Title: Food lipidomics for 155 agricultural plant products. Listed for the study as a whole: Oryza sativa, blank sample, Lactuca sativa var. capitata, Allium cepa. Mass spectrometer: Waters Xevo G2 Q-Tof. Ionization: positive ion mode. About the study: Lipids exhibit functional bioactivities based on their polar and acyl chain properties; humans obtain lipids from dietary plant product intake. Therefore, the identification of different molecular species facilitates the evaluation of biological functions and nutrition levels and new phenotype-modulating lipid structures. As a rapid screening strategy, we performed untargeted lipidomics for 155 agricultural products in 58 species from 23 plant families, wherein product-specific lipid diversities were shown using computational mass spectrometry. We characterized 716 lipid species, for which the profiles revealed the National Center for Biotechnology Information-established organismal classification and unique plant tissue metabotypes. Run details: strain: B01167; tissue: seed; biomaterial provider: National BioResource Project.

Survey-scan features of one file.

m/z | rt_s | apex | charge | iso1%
281.173 | 811 | 8.3e2 | - | -
228.200 | 811 | 7.4e2 | - | -
267.158 | 811 | 1.2e3 | - | -
113.061 | 811 | 9.2e2 | - | -
197.120 | 811 | 7.1e2 | - | -
269.182 | 811 | 6.5e2 | - | -
130.159 | 812 | 8.3e2 | - | -
251.188 | 812 | 8.0e2 | - | -
115.077 | 812 | 7.1e2 | - | -
246.170 | 812 | 9.0e2 | - | -
127.076 | 813 | 8.2e2 | - | -
243.126 | 813 | 6.9e2 | - | -
269.176 | 813 | 6.0e2 | - | -
197.116 | 813 | 6.0e2 | - | -
241.114 | 813 | 5.6e2 | - | -
289.176 | 813 | 8.2e2 | - | -
187.102 | 813 | 6.7e2 | - | -
129.103 | 813 | 8.9e2 | - | -
391.284 | 813 | 7.8e2 | - | -
179.105 | 813 | 6.1e2 | - | -
209.116 | 813 | 1.0e3 | - | -
195.135 | 813 | 7.6e2 | - | -
171.153 | 813 | 7.2e2 | - | -
285.164 | 813 | 6.0e2 | - | -
139.051 | 814 | 1.1e3 | - | -
237.150 | 814 | 9.5e2 | - | -
213.110 | 814 | 8.0e2 | - | -
245.142 | 814 | 7.0e2 | - | -
274.161 | 814 | 6.9e2 | - | -
165.091 | 814 | 6.2e2 | - | -
223.129 | 814 | 5.8e2 | - | -
199.097 | 814 | 6.9e2 | - | -
276.142 | 814 | 5.7e2 | - | -
213.113 | 814 | 1.4e3 | - | -
251.172 | 814 | 9.4e2 | - | -
269.137 | 814 | 9.2e2 | - | -
251.188 | 814 | 7.6e2 | - | -
139.104 | 814 | 7.1e2 | - | -
229.144 | 814 | 1.3e3 | - | -
241.144 | 814 | 8.4e2 | - | -
187.097 | 814 | 7.0e2 | - | -
325.166 | 814 | 6.5e2 | - | -
237.146 | 814 | 5.8e2 | - | -
169.125 | 815 | 6.0e2 | - | -
215.128 | 815 | 5.8e2 | - | -
253.148 | 815 | 1.2e3 | - | -
190.953 | 815 | 8.6e2 | - | -
139.054 | 815 | 6.7e2 | - | -
188.958 | 816 | 1.8e3 | - | -
155.105 | 816 | 1.1e3 | - | -
119.094 | 816 | 8.1e2 | - | -
271.187 | 816 | 6.3e2 | - | -
288.178 | 816 | 8.7e2 | - | -
316.172 | 816 | 6.9e2 | - | -
274.164 | 816 | 6.3e2 | - | -
185.117 | 816 | 1.1e3 | - | -
260.149 | 816 | 1.1e3 | - | -
137.099 | 816 | 5.7e2 | - | -
123.076 | 816 | 5.7e2 | - | -
190.963 | 817 | 9.5e2 | - | -
153.094 | 817 | 7.7e2 | - | -
271.153 | 817 | 7.2e2 | - | -
195.122 | 817 | 7.2e2 | - | -
283.155 | 817 | 6.6e2 | - | -
137.096 | 817 | 6.3e2 | - | -
241.109 | 817 | 6.0e2 | - | -
149.934 | 817 | 1.3e3 | - | -
185.121 | 817 | 8.4e2 | - | -
228.132 | 817 | 5.8e2 | - | -
147.932 | 817 | 2.0e3 | - | -
267.165 | 817 | 6.0e2 | - | -
269.176 | 817 | 7.1e2 | - | -
239.127 | 818 | 1.0e3 | - | -
223.133 | 818 | 8.4e2 | - | -
171.103 | 818 | 1.0e3 | - | -
129.104 | 818 | 9.3e2 | - | -
245.143 | 818 | 7.9e2 | - | -
169.122 | 818 | 6.0e2 | - | -
197.118 | 818 | 9.5e2 | - | -
197.155 | 818 | 7.8e2 | - | -
253.145 | 818 | 7.3e2 | - | -
262.163 | 819 | 1.1e3 | - | -
288.183 | 819 | 9.4e2 | - | -
241.144 | 819 | 9.0e2 | - | -
318.193 | 819 | 7.0e2 | - | -
141.091 | 819 | 6.4e2 | - | -
201.113 | 819 | 1.1e3 | - | -
195.135 | 819 | 9.7e2 | - | -
193.125 | 819 | 7.5e2 | - | -
245.138 | 819 | 6.4e2 | - | -
251.189 | 819 | 6.3e2 | - | -
272.152 | 819 | 5.7e2 | - | -
260.153 | 819 | 1.1e3 | - | -
213.150 | 819 | 7.5e2 | - | -
179.110 | 819 | 5.8e2 | - | -
155.108 | 820 | 1.4e3 | - | -
253.135 | 820 | 1.2e3 | - | -
391.278 | 820 | 6.2e2 | - | -
211.134 | 820 | 2.3e3 | - | -
147.929 | 820 | 1.6e3 | - | -
157.086 | 820 | 1.1e3 | - | -
267.159 | 820 | 8.6e2 | - | -
187.096 | 820 | 8.3e2 | - | -
211.097 | 820 | 8.0e2 | - | -
129.102 | 820 | 7.9e2 | - | -
181.085 | 820 | 5.8e2 | - | -
188.960 | 820 | 1.3e3 | - | -
197.116 | 820 | 1.2e3 | - | -
111.081 | 820 | 8.9e2 | - | -
153.090 | 820 | 5.8e2 | - | -
225.113 | 821 | 8.7e2 | - | -
139.077 | 821 | 7.6e2 | - | -
165.092 | 821 | 7.6e2 | - | -
255.161 | 821 | 1.0e3 | - | -
171.104 | 821 | 8.8e2 | - | -
269.172 | 821 | 6.0e2 | - | -
181.119 | 821 | 5.7e2 | - | -
213.113 | 821 | 1.3e3 | - | -
391.286 | 821 | 8.6e2 | - | -
170.131 | 822 | 1.5e3 | - | -
285.168 | 822 | 1.0e3 | - | -
276.138 | 822 | 7.4e2 | - | -
255.120 | 822 | 6.5e2 | - | -
279.160 | 822 | 6.0e2 | - | -
195.121 | 822 | 8.3e2 | - | -
215.128 | 822 | 6.3e2 | - | -
139.051 | 822 | 1.1e3 | - | -
262.166 | 822 | 7.6e2 | - | -
129.099 | 822 | 7.1e2 | - | -
211.098 | 822 | 9.8e2 | - | -
179.107 | 823 | 7.7e2 | - | -
127.079 | 823 | 6.4e2 | - | -
141.093 | 823 | 6.6e2 | - | -
288.180 | 823 | 1.1e3 | - | -
253.179 | 823 | 8.3e2 | - | -
130.163 | 823 | 7.1e2 | - | -
115.076 | 823 | 7.1e2 | - | -
272.148 | 823 | 7.1e2 | - | -
229.108 | 823 | 6.9e2 | - | -
260.150 | 823 | 1.0e3 | - | -
228.129 | 823 | 7.7e2 | - | -
225.149 | 823 | 5.8e2 | - | -
141.090 | 824 | 1.1e3 | - | -
111.084 | 824 | 6.4e2 | - | -
171.147 | 824 | 1.1e3 | - | -
253.148 | 824 | 9.0e2 | - | -
225.144 | 824 | 6.7e2 | - | -
255.167 | 824 | 6.3e2 | - | -
260.156 | 824 | 6.3e2 | - | -
274.169 | 824 | 7.8e2 | - | -
245.143 | 824 | 6.7e2 | - | -
273.169 | 824 | 6.0e2 | - | -
243.161 | 824 | 5.7e2 | - | -
171.108 | 825 | 7.6e2 | - | -
237.148 | 825 | 6.8e2 | - | -
153.094 | 825 | 6.6e2 | - | -
211.134 | 825 | 1.8e3 | - | -
197.119 | 825 | 1.1e3 | - | -
239.129 | 825 | 1.1e3 | 1 | 23
246.170 | 825 | 1.0e3 | - | -
113.061 | 825 | 8.4e2 | - | -
223.134 | 826 | 1.0e3 | - | -
141.093 | 826 | 8.9e2 | - | -
318.191 | 826 | 6.5e2 | - | -
139.116 | 826 | 6.1e2 | - | -
302.164 | 826 | 5.8e2 | - | -
211.096 | 826 | 5.8e2 | - | -
195.141 | 826 | 8.1e2 | - | -
243.124 | 826 | 7.4e2 | - | -
269.142 | 826 | 6.8e2 | - | -
129.104 | 826 | 6.4e2 | - | -
215.132 | 826 | 5.7e2 | - | -
211.131 | 827 | 1.4e3 | - | -
155.103 | 827 | 1.1e3 | - | -
239.124 | 827 | 9.1e2 | - | -
276.142 | 827 | 9.0e2 | - | -
290.150 | 827 | 6.1e2 | - | -
225.112 | 827 | 9.2e2 | - | -
109.101 | 827 | 5.9e2 | - | -
115.079 | 827 | 8.0e2 | - | -
311.188 | 827 | 6.4e2 | - | -
187.134 | 827 | 5.7e2 | - | -
244.157 | 828 | 9.8e2 | - | -
269.137 | 828 | 8.1e2 | - | -
167.069 | 828 | 5.7e2 | - | -
188.960 | 828 | 1.3e3 | - | -
190.963 | 828 | 1.1e3 | - | -
237.147 | 828 | 6.7e2 | - | -
227.201 | 828 | 6.3e2 | - | -
209.116 | 828 | 1.1e3 | - | -
267.121 | 828 | 9.8e2 | - | -
119.090 | 828 | 8.8e2 | - | -
185.086 | 828 | 6.7e2 | - | -
181.122 | 828 | 6.5e2 | - | -
245.141 | 828 | 5.6e2 | - | -
241.145 | 829 | 8.7e2 | - | -
123.082 | 829 | 1.5e3 | - | -
204.124 | 829 | 7.1e2 | - | -
187.099 | 829 | 9.3e2 | - | -
246.172 | 829 | 8.4e2 | 1 | 22
223.135 | 829 | 8.1e2 | - | -
391.284 | 829 | 7.7e2 | - | -
199.097 | 829 | 6.3e2 | - | -
165.094 | 829 | 6.2e2 | - | -
157.090 | 829 | 1.0e3 | - | -
239.160 | 829 | 6.5e2 | - | -
255.192 | 829 | 6.4e2 | - | -
157.086 | 830 | 9.5e2 | - | -
185.116 | 830 | 5.9e2 | - | -
251.187 | 830 | 5.7e2 | - | -
239.129 | 830 | 1.0e3 | - | -
304.175 | 830 | 8.1e2 | - | -
302.198 | 830 | 7.2e2 | - | -
283.153 | 830 | 6.0e2 | - | -
143.074 | 830 | 6.4e2 | - | -
256.162 | 830 | 5.6e2 | - | -
134.118 | 830 | 7.2e2 | - | -
255.122 | 830 | 7.1e2 | - | -
193.120 | 830 | 6.5e2 | - | -
228.197 | 831 | 1.4e3 | - | -
244.158 | 831 | 8.5e2 | - | -
139.076 | 831 | 8.1e2 | - | -
119.094 | 831 | 7.4e2 | - | -
171.102 | 831 | 1.1e3 | - | -
255.163 | 831 | 9.9e2 | - | -
185.083 | 831 | 6.7e2 | - | -
211.097 | 831 | 9.1e2 | - | -
213.147 | 831 | 8.7e2 | - | -
204.120 | 831 | 8.6e2 | - | -
127.076 | 831 | 6.4e2 | - | -
185.078 | 831 | 8.2e2 | - | -
253.181 | 832 | 8.4e2 | - | -
245.140 | 832 | 7.9e2 | - | -
304.180 | 832 | 5.9e2 | - | -
288.182 | 832 | 9.6e2 | - | -
123.082 | 832 | 9.0e2 | - | -
253.143 | 832 | 7.9e2 | - | -
185.119 | 832 | 7.8e2 | - | -
260.150 | 833 | 1.4e3 | - | -
279.157 | 833 | 8.5e2 | - | -
288.177 | 833 | 7.3e2 | - | -
251.164 | 833 | 1.0e3 | - | -
141.091 | 833 | 8.2e2 | - | -
269.179 | 833 | 5.7e2 | - | -
113.059 | 833 | 9.4e2 | - | -
283.159 | 833 | 8.5e2 | - | -
212.134 | 833 | 5.9e2 | - | -
181.122 | 833 | 6.6e2 | - | -
277.141 | 833 | 6.1e2 | - | -
134.118 | 833 | 5.8e2 | - | -
391.284 | 833 | 5.6e2 | - | -
225.114 | 834 | 7.7e2 | - | -
246.170 | 834 | 1.0e3 | - | -
119.090 | 834 | 9.2e2 | - | -
111.077 | 834 | 6.8e2 | - | -
187.130 | 834 | 6.7e2 | - | -
271.151 | 834 | 9.8e2 | - | -
139.080 | 834 | 8.1e2 | - | -
271.193 | 834 | 6.0e2 | - | -
229.139 | 834 | 1.4e3 | - | -
251.188 | 834 | 9.1e2 | - | -
211.096 | 835 | 9.8e2 | - | -
195.101 | 835 | 8.1e2 | - | -
255.121 | 835 | 7.5e2 | - | -
234.132 | 835 | 6.2e2 | - | -
227.124 | 835 | 2.3e3 | - | -
171.150 | 835 | 1.6e3 | - | -
195.141 | 835 | 6.8e2 | - | -
193.125 | 835 | 6.5e2 | - | -
157.084 | 835 | 1.0e3 | - | -
187.097 | 835 | 8.9e2 | - | -
245.137 | 835 | 7.5e2 | - | -
227.202 | 835 | 6.6e2 | - | -
111.083 | 835 | 8.1e2 | - | -
195.127 | 835 | 6.8e2 | - | -
155.073 | 835 | 6.2e2 | - | -
199.099 | 835 | 6.1e2 | - | -
188.956 | 836 | 1.2e3 | - | -
239.124 | 836 | 5.9e2 | - | -
276.139 | 836 | 5.6e2 | - | -
228.194 | 836 | 1.2e3 | - | -
260.147 | 836 | 1.1e3 | - | -
139.050 | 836 | 8.4e2 | - | -
269.140 | 836 | 7.6e2 | - | -
130.045 | 836 | 6.9e2 | - | -
237.152 | 836 | 6.3e2 | - | -
137.097 | 836 | 7.3e2 | - | -
213.151 | 836 | 7.1e2 | - | -
271.155 | 836 | 7.1e2 | - | -
171.099 | 837 | 1.4e3 | - | -
201.111 | 837 | 1.1e3 | - | -
197.152 | 837 | 7.2e2 | - | -
283.155 | 837 | 5.8e2 | - | -
229.144 | 837 | 1.5e3 | - | -
237.141 | 837 | 6.5e2 | - | -
194.120 | 837 | 5.8e2 | - | -
199.175 | 837 | 5.7e2 | - | -
129.103 | 837 | 7.0e2 | - | -
170.130 | 837 | 1.4e3 | - | -
213.148 | 837 | 1.2e3 | - | -
141.089 | 837 | 8.2e2 | - | -
197.114 | 838 | 7.0e2 | - | -
267.153 | 838 | 1.0e3 | - | -
269.181 | 838 | 6.8e2 | - | -
121.104 | 838 | 5.6e2 | - | -
279.161 | 838 | 8.1e2 | - | -
115.076 | 838 | 7.2e2 | - | -
179.111 | 838 | 5.8e2 | - | -
239.129 | 839 | 1.2e3 | - | -
190.958 | 839 | 1.2e3 | - | -
228.198 | 839 | 1.1e3 | - | -
199.096 | 839 | 7.8e2 | - | -
201.116 | 839 | 9.3e2 | - | -
111.080 | 839 | 7.5e2 | - | -
211.134 | 839 | 1.9e3 | - | -
201.107 | 839 | 1.1e3 | - | -
255.159 | 839 | 1.1e3 | - | -
245.140 | 839 | 7.3e2 | - | -
215.161 | 839 | 6.5e2 | - | -
165.092 | 839 | 6.5e2 | - | -
119.091 | 840 | 1.0e3 | - | -
223.132 | 840 | 9.6e2 | - | -
244.157 | 840 | 9.1e2 | - | -
151.100 | 840 | 7.7e2 | - | -
276.146 | 840 | 7.6e2 | - | -
129.106 | 840 | 6.1e2 | - | -
267.160 | 840 | 9.8e2 | - | -
127.076 | 840 | 8.6e2 | - | -
225.148 | 840 | 6.5e2 | - | -
239.132 | 840 | 9.8e2 | - | -
245.136 | 840 | 9.7e2 | - | -
274.165 | 840 | 9.1e2 | - | -
260.150 | 841 | 1.3e3 | - | -
155.108 | 841 | 1.3e3 | - | -
195.103 | 841 | 8.0e2 | - | -
304.177 | 841 | 6.6e2 | - | -
251.125 | 841 | 6.4e2 | - | -
209.118 | 841 | 1.2e3 | - | -
121.102 | 841 | 6.6e2 | - | -
220.117 | 841 | 6.3e2 | - | -
103.960 | 841 | 5.7e2 | - | -
272.184 | 841 | 5.6e2 | - | -
288.182 | 841 | 8.8e2 | - | -
195.137 | 841 | 7.5e2 | - | -
207.133 | 841 | 7.5e2 | - | -
129.101 | 841 | 6.0e2 | - | -
244.154 | 842 | 1.0e3 | - | -
239.124 | 842 | 7.1e2 | - | -
237.142 | 842 | 6.0e2 | - | -
228.195 | 842 | 1.5e3 | - | -
251.185 | 842 | 9.3e2 | - | -
269.144 | 842 | 7.8e2 | - | -
199.095 | 842 | 6.4e2 | - | -
251.121 | 842 | 5.9e2 | - | -
215.124 | 842 | 5.7e2 | - | -
153.092 | 842 | 1.0e3 | - | -
111.083 | 842 | 8.0e2 | - | -
257.138 | 842 | 6.9e2 | - | -
149.022 | 843 | 7.7e2 | - | -
211.097 | 843 | 1.1e3 | - | -
283.150 | 843 | 6.6e2 | - | -
285.170 | 843 | 5.9e2 | - | -
269.175 | 843 | 5.7e2 | - | -
211.135 | 843 | 1.7e3 | - | -
190.959 | 843 | 1.4e3 | - | -
167.073 | 843 | 9.7e2 | - | -
229.143 | 843 | 1.3e3 | - | -
213.113 | 843 | 1.3e3 | - | -
139.041 | 843 | 1.2e3 | - | -
197.116 | 843 | 1.0e3 | - | -
193.127 | 844 | 5.9e2 | - | -
190.963 | 844 | 5.7e2 | - | -
172.156 | 844 | 9.3e2 | - | -
113.062 | 844 | 7.0e2 | - | -
179.105 | 844 | 5.7e2 | - | -
171.103 | 844 | 1.1e3 | - | -
253.175 | 844 | 9.5e2 | - | -
185.117 | 844 | 9.5e2 | - | -
304.175 | 844 | 9.0e2 | - | -
211.094 | 844 | 1.2e3 | - | -
255.127 | 844 | 8.2e2 | - | -
153.087 | 844 | 7.8e2 | - | -
241.146 | 845 | 8.7e2 | - | -
199.092 | 845 | 6.1e2 | - | -
127.078 | 845 | 6.0e2 | - | -
255.161 | 845 | 1.1e3 | - | -
251.180 | 845 | 9.8e2 | - | -
253.144 | 845 | 8.3e2 | - | -
137.096 | 845 | 6.7e2 | - | -
271.153 | 845 | 6.5e2 | - | -
211.102 | 845 | 6.2e2 | - | -
229.144 | 845 | 1.1e3 | 1 | 21
251.192 | 845 | 8.6e2 | - | -
262.168 | 845 | 5.9e2 | - | -
151.104 | 845 | 7.9e2 | - | -
244.151 | 845 | 7.1e2 | - | -
227.200 | 845 | 6.3e2 | - | -
235.132 | 845 | 5.8e2 | - | -
237.148 | 846 | 7.2e2 | - | -
195.142 | 846 | 6.6e2 | - | -
